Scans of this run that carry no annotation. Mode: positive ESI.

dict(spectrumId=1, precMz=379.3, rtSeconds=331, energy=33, mz=np.array([250.1, 362.1, 361.4]), RelativeIntensity=np.array([100, 93, 35]))

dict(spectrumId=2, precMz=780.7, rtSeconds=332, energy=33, mz=np.array([721.7, 722.6, 597.6, 598.7, 575.6]), RelativeIntensity=np.array([100, 32, 27, 9, 4]))

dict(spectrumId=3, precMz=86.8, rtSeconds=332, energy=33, mz=np.array([86.9, 86.0]), RelativeIntensity=np.array([100, 7]))

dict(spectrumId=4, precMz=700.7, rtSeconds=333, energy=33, mz=np.array([683.4, 429.3, 357.3, 682.8, 681.4, 430.4, 375.3, 269.1, 358.3, 411.2]), RelativeIntensity=np.array([100, 48, 23, 14, 13, 9, 5, 4, 3, 2]))

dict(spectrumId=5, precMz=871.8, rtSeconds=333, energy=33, mz=np.array([593.6, 533.5, 594.5, 592.8, 534.5]), RelativeIntensity=np.array([100, 44, 28, 20, 14]))

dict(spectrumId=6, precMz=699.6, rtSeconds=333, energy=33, mz=np.array([429.4, 357.3, 681.4, 375.1, 680.8, 411.4, 501.6, 385.4, 339.6, 447.3, 663.4, 269.0, 519.2]), RelativeIntensity=np.array([100, 53, 22, 11, 6, 4, 4, 4, 3, 3, 3, 3, 2]))

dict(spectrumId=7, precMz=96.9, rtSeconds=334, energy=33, mz=np.array([95.9, 96.9]), RelativeIntensity=np.array([100, 17]))

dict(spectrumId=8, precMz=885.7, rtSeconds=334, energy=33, mz=np.array([607.3, 547.4, 608.4, 857.8, 548.4, 858.9, 283.1, 579.4, 575.5]), RelativeIntensity=np.array([100, 54, 29, 16, 15, 9, 8, 5, 4]))

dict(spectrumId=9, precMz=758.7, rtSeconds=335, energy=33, mz=np.array([281.0, 429.1, 503.1, 341.1, 298.8, 282.1, 355.3, 430.2, 502.5, 249.0, 265.1, 504.1, 414.8, 358.5, 342.2, 267.0, 519.4, 327.2, 415.5, 325.3, 300.0, 356.4]), RelativeIntensity=np.array([100, 41, 40, 31, 31, 26, 14, 12, 11, 11, 10, 9, 8, 8, 8, 8, 8, 7, 7, 6, 6, 5]))

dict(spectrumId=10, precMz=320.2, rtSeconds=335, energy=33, mz=np.array([303.1, 301.3, 302.0, 151.0, 283.9, 287.3, 251.1, 284.6, 261.2, 269.3, 256.3, 263.2, 205.2, 277.4, 177.2, 291.3, 288.2, 191.0, 239.2, 273.3, 276.3, 255.4]), RelativeIntensity=np.array([100, 88, 55, 48, 35, 29, 19, 19, 18, 13, 13, 13, 10, 10, 10, 9, 9, 8, 8, 8, 7, 7]))

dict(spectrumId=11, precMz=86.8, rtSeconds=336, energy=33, mz=np.array([86.9, 86.2]), RelativeIntensity=np.array([100, 9]))

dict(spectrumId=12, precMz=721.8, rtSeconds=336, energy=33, mz=np.array([397.4, 398.4]), RelativeIntensity=np.array([100, 17]))

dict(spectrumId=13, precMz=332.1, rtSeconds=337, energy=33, mz=np.array([315.2, 313.4, 269.0, 299.1, 297.2, 283.3, 300.2, 281.4, 262.9, 284.6, 277.2]), RelativeIntensity=np.array([100, 16, 10, 6, 4, 3, 3, 3, 3, 3, 2]))

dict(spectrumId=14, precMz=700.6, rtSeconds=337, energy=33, mz=np.array([429.4, 683.4, 357.3, 681.4, 430.4, 682.6, 563.4, 358.3, 375.2, 395.3, 269.1, 667.5, 325.0, 538.6]), RelativeIntensity=np.array([100, 96, 42, 29, 19, 10, 10, 10, 9, 4, 4, 3, 3, 2]))

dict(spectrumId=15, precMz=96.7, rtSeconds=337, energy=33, mz=np.array([95.8, 97.0]), RelativeIntensity=np.array([100, 11]))

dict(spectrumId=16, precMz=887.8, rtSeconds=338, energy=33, mz=np.array([607.4, 609.5, 591.5, 547.4, 608.4, 610.5, 548.4, 869.6, 283.2, 857.7, 858.8, 592.5, 531.5, 549.4, 575.4, 579.5, 603.7, 625.8, 859.8]), RelativeIntensity=np.array([100, 85, 51, 41, 39, 20, 17, 15, 14, 14, 8, 8, 7, 5, 3, 3, 3, 2, 2]))

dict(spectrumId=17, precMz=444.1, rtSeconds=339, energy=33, mz=np.array([261.2, 306.9, 426.2, 430.3, 429.3, 374.9, 411.6, 426.9, 415.5, 377.1, 399.3, 385.3, 413.3, 397.6, 387.5, 341.2, 370.7, 412.3, 425.3, 262.2, 315.5, 376.3]), RelativeIntensity=np.array([100, 26, 21, 19, 14, 13, 11, 11, 11, 9, 9, 9, 9, 8, 8, 7, 7, 7, 7, 6, 6, 5]))

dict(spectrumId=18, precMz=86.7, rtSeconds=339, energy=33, mz=np.array([86.9, 86.2]), RelativeIntensity=np.array([100, 13]))

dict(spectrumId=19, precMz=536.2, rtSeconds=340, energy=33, mz=np.array([519.0, 281.0, 503.1, 298.7, 415.1, 298.0, 297.1, 221.2]), RelativeIntensity=np.array([100, 86, 73, 33, 3, 3, 3, 2]))

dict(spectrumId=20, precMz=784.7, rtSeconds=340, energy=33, mz=np.array([509.6, 523.8, 715.5, 502.0, 491.5, 537.5, 504.6, 535.5, 725.5, 522.6, 520.6, 602.5, 647.0, 524.6, 603.6, 393.4, 510.9, 723.6, 648.9, 502.6, 644.1, 753.3]), RelativeIntensity=np.array([100, 40, 35, 33, 30, 26, 25, 25, 25, 25, 25, 22, 22, 21, 21, 19, 18, 18, 18, 18, 17, 17]))

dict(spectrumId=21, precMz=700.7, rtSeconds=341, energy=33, mz=np.array([683.5, 429.4, 357.4, 682.8, 681.3, 430.5, 358.5, 375.2, 269.2]), RelativeIntensity=np.array([100, 56, 25, 19, 12, 10, 5, 5, 2]))

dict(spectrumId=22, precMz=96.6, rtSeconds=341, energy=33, mz=np.array([96.0, 97.0]), RelativeIntensity=np.array([100, 9]))

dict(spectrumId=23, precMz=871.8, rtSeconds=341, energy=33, mz=np.array([593.6, 533.5, 594.5, 592.7, 534.5]), RelativeIntensity=np.array([100, 42, 27, 21, 12]))

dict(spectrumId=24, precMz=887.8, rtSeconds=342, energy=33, mz=np.array([591.4, 609.5, 607.5, 869.6, 608.7, 592.4, 610.5, 283.1, 547.5, 531.4, 870.7, 548.5, 857.8, 603.6, 625.6, 549.5, 868.9, 575.4]), RelativeIntensity=np.array([100, 83, 31, 26, 24, 21, 20, 14, 13, 9, 5, 5, 5, 4, 3, 3, 2, 2]))

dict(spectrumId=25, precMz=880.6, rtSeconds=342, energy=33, mz=np.array([287.0, 579.7, 577.6, 578.6, 607.8, 605.7, 599.6, 603.7, 602.8, 861.7, 604.6, 625.7, 607.1, 597.8, 599.0, 580.8, 848.6, 811.2, 821.8, 463.4, 849.5, 625.0]), RelativeIntensity=np.array([100, 95, 38, 30, 29, 27, 24, 21, 21, 19, 19, 17, 16, 15, 13, 8, 7, 7, 7, 7, 7, 7]))

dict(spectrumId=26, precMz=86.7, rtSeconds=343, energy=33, mz=np.array([86.9, 86.0]), RelativeIntensity=np.array([100, 8]))

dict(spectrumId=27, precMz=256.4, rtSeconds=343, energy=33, mz=np.array([87.9, 102.0, 116.0, 186.2, 130.0, 158.1, 144.1, 172.2, 200.2, 214.3, 97.1, 134.9, 95.0, 121.1, 93.0, 228.3, 100.0, 80.8, 114.1, 109.0, 239.2, 82.9]), RelativeIntensity=np.array([100, 89, 45, 26, 26, 22, 19, 19, 15, 14, 8, 8, 7, 6, 6, 6, 6, 5, 5, 5, 5, 5]))

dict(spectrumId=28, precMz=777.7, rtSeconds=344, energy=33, mz=np.array([521.4, 497.4, 495.4, 522.5, 498.5, 496.6, 523.5]), RelativeIntensity=np.array([100, 68, 29, 20, 15, 10, 10]))

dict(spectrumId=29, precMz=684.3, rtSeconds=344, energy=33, mz=np.array([429.2, 341.2, 355.1, 358.8, 325.1, 358.1, 267.2, 251.0, 281.2, 269.1, 430.2, 221.1, 445.1]), RelativeIntensity=np.array([100, 45, 20, 18, 9, 6, 4, 3, 3, 3, 3, 3, 2]))

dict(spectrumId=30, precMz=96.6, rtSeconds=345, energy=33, mz=np.array([95.9, 96.9]), RelativeIntensity=np.array([100, 16]))

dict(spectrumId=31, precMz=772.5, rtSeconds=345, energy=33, mz=np.array([313.2, 337.3, 519.6, 575.8, 493.4, 593.3, 494.3, 520.4, 753.5, 689.4, 459.6, 495.5, 578.5, 492.7, 577.6, 579.6, 599.9, 433.4, 629.9, 702.8, 736.5, 617.8]), RelativeIntensity=np.array([100, 66, 65, 63, 62, 44, 25, 23, 16, 16, 15, 14, 14, 14, 13, 11, 11, 10, 10, 9, 9, 9]))

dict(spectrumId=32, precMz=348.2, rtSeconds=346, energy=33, mz=np.array([331.2]), RelativeIntensity=np.array([100]))

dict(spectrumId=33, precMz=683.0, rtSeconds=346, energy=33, mz=np.array([665.1, 519.6, 664.3, 425.4, 649.7, 429.4, 615.0, 650.7, 667.5, 618.6, 651.6, 666.1, 622.6, 350.7, 341.0, 520.6, 369.3, 668.7, 653.8, 313.6, 635.9, 547.5]), RelativeIntensity=np.array([100, 60, 45, 41, 39, 38, 35, 31, 29, 24, 23, 20, 18, 18, 17, 17, 16, 16, 16, 15, 15, 15]))

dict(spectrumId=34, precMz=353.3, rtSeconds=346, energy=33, mz=np.array([335.6, 323.2, 336.7, 320.0, 317.4, 255.2, 266.3]), RelativeIntensity=np.array([100, 88, 69, 62, 33, 20, 15]))

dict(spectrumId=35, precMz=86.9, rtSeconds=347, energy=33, mz=np.array([86.9, 85.9]), RelativeIntensity=np.array([100, 5]))

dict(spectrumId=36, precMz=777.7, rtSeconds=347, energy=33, mz=np.array([521.6, 497.6, 522.5, 498.5]), RelativeIntensity=np.array([100, 54, 21, 12]))

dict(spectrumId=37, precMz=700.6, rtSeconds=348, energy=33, mz=np.array([683.5, 429.3, 682.9, 357.4, 681.4, 430.5, 375.2, 443.4, 358.3, 539.7, 269.4]), RelativeIntensity=np.array([100, 62, 29, 28, 19, 16, 8, 5, 5, 4, 2]))

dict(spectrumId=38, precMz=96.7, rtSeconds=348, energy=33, mz=np.array([96.8, 79.0]), RelativeIntensity=np.array([100, 1]))

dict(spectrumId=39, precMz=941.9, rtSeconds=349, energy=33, mz=np.array([659.6, 685.5, 660.6, 686.5, 779.8, 497.4, 523.4, 780.9, 405.3, 347.3]), RelativeIntensity=np.array([100, 78, 25, 20, 10, 7, 5, 4, 3, 2]))

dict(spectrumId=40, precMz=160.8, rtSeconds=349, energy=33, mz=np.array([128.9, 143.0, 144.0, 90.8, 127.9, 91.8, 142.3]), RelativeIntensity=np.array([100, 9, 5, 3, 3, 3, 2]))

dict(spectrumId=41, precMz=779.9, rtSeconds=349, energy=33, mz=np.array([522.5, 497.5, 498.5, 523.5, 719.5, 521.4, 720.6, 595.6, 524.5, 499.5, 721.6, 596.6]), RelativeIntensity=np.array([100, 92, 56, 56, 51, 49, 22, 11, 11, 9, 6, 3]))

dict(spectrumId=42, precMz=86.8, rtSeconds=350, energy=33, mz=np.array([86.9, 86.0]), RelativeIntensity=np.array([100, 7]))

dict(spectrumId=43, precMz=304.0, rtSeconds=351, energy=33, mz=np.array([286.8, 199.0, 271.3, 285.2, 256.3, 107.1, 246.9, 273.1, 272.3]), RelativeIntensity=np.array([100, 17, 6, 4, 3, 3, 3, 2, 2]))

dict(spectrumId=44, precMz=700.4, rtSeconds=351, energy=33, mz=np.array([429.4, 683.5, 357.4, 681.5, 682.9, 430.4, 375.2, 269.1, 411.3, 356.7, 601.7, 643.7, 358.6, 614.7, 443.5, 369.1, 664.5, 631.1, 653.0, 669.6, 335.0, 324.9]), RelativeIntensity=np.array([100, 62, 54, 27, 26, 17, 11, 8, 7, 7, 5, 5, 4, 3, 3, 3, 3, 3, 3, 3, 3, 3]))

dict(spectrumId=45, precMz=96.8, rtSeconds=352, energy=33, mz=np.array([95.9, 96.9]), RelativeIntensity=np.array([100, 13]))

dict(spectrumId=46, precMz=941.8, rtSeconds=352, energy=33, mz=np.array([685.5, 659.5, 686.6, 660.5, 779.8, 497.4, 523.5, 780.8, 405.3]), RelativeIntensity=np.array([100, 91, 33, 24, 12, 7, 7, 5, 3]))

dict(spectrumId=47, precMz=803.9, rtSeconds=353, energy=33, mz=np.array([521.5, 523.5, 522.4, 524.5, 745.7, 621.7]), RelativeIntensity=np.array([100, 95, 26, 22, 11, 4]))

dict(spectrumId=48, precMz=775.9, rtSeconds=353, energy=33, mz=np.array([495.5, 521.5, 493.5, 496.5, 523.5, 522.6, 524.6]), RelativeIntensity=np.array([100, 42, 28, 20, 11, 8, 2]))

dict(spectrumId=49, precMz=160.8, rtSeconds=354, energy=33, mz=np.array([128.9, 143.0, 144.0, 90.8, 91.9, 161.0]), RelativeIntensity=np.array([100, 8, 6, 3, 3, 2]))

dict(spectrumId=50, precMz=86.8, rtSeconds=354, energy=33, mz=np.array([86.9, 86.0]), RelativeIntensity=np.array([100, 8]))

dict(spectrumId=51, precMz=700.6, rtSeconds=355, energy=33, mz=np.array([683.4, 429.4, 682.7, 357.3, 681.3, 375.4, 430.3]), RelativeIntensity=np.array([100, 17, 13, 10, 5, 2, 2]))

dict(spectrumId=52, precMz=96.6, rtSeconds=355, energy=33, mz=np.array([96.8, 69.0, 55.0]), RelativeIntensity=np.array([100, 1, 1]))

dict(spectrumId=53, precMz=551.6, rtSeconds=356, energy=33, mz=np.array([533.4, 495.5, 345.3, 429.4, 411.5, 359.4, 333.4, 209.1, 175.0, 397.4, 283.4, 277.4, 265.2, 275.4, 453.5, 349.4, 183.2, 211.2, 225.2, 197.2, 483.2, 307.4]), RelativeIntensity=np.array([100, 56, 37, 32, 26, 18, 17, 16, 16, 15, 15, 15, 14, 13, 13, 13, 13, 13, 13, 12, 12, 12]))

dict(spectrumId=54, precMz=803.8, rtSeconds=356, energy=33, mz=np.array([521.6, 523.6, 519.5, 522.5, 524.6, 525.6, 520.5]), RelativeIntensity=np.array([100, 91, 33, 25, 18, 14, 9]))

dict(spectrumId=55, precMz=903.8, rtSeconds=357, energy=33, mz=np.array([625.4, 885.8, 623.5, 886.8, 603.7, 624.7, 626.5, 537.5, 604.7, 538.6, 601.7, 602.8, 605.5, 607.5, 884.9, 581.4, 873.9, 565.6, 606.5, 608.6, 591.4, 539.6]), RelativeIntensity=np.array([100, 91, 59, 51, 45, 41, 29, 22, 18, 17, 14, 14, 14, 14, 12, 11, 10, 10, 9, 6, 6, 5]))

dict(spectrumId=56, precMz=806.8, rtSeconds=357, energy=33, mz=np.array([747.5, 748.6, 623.7, 523.5, 521.6, 524.5, 522.5, 624.7, 520.5, 525.5, 519.6, 526.5, 527.5, 551.4]), RelativeIntensity=np.array([100, 32, 31, 13, 13, 12, 11, 9, 9, 8, 5, 4, 2, 2]))

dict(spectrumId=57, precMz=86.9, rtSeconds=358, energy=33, mz=np.array([86.8, 54.9]), RelativeIntensity=np.array([100, 1]))

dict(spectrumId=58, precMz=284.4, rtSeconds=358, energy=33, mz=np.array([102.0, 88.0, 115.9, 186.3, 214.2, 200.1, 158.1, 130.0, 228.2, 144.0, 172.1, 242.3, 265.3, 94.8, 135.1, 100.0, 267.2, 96.9, 149.1, 217.1, 247.3, 266.3]), RelativeIntensity=np.array([100, 78, 42, 29, 29, 26, 24, 23, 23, 20, 20, 15, 11, 9, 9, 9, 9, 9, 8, 8, 7, 7]))

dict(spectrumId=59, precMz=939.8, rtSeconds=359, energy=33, mz=np.array([659.6, 683.6, 660.6, 684.6, 777.7, 521.5, 497.5, 778.8, 405.4, 347.2]), RelativeIntensity=np.array([100, 98, 24, 24, 11, 7, 7, 5, 4, 2]))

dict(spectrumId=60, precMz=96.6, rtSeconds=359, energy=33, mz=np.array([95.8, 97.0]), RelativeIntensity=np.array([100, 17]))

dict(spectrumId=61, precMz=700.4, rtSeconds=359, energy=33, mz=np.array([683.5, 429.3, 357.4, 681.4, 682.7, 413.3, 430.5, 358.4, 356.8, 631.0, 375.1, 411.4, 385.2, 643.4, 431.4, 418.5, 517.6, 269.0, 573.1, 427.3, 521.7, 667.0]), RelativeIntensity=np.array([100, 78, 30, 25, 9, 8, 8, 8, 7, 6, 6, 5, 4, 4, 3, 3, 3, 3, 3, 3, 3, 2]))

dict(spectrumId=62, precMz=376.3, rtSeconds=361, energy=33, mz=np.array([359.2, 341.5]), RelativeIntensity=np.array([100, 2]))

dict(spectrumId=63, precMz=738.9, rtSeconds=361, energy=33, mz=np.array([705.8, 706.8, 707.7, 721.7, 719.8, 603.3, 641.8, 708.7, 701.6, 639.9, 691.4, 483.5, 535.5, 481.4, 367.6, 717.0, 663.9, 692.7, 459.5, 695.6, 724.4, 461.4]), RelativeIntensity=np.array([100, 94, 87, 84, 78, 77, 74, 72, 63, 58, 58, 55, 55, 54, 45, 45, 45, 44, 44, 44, 38, 36]))

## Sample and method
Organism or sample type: Nicotiana tabacum
This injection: strain: White Burley; material: leaf; method: LC-MS positive ion mode, Thermo LTQ
Data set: M-CMV infected Nicotiana tabacum
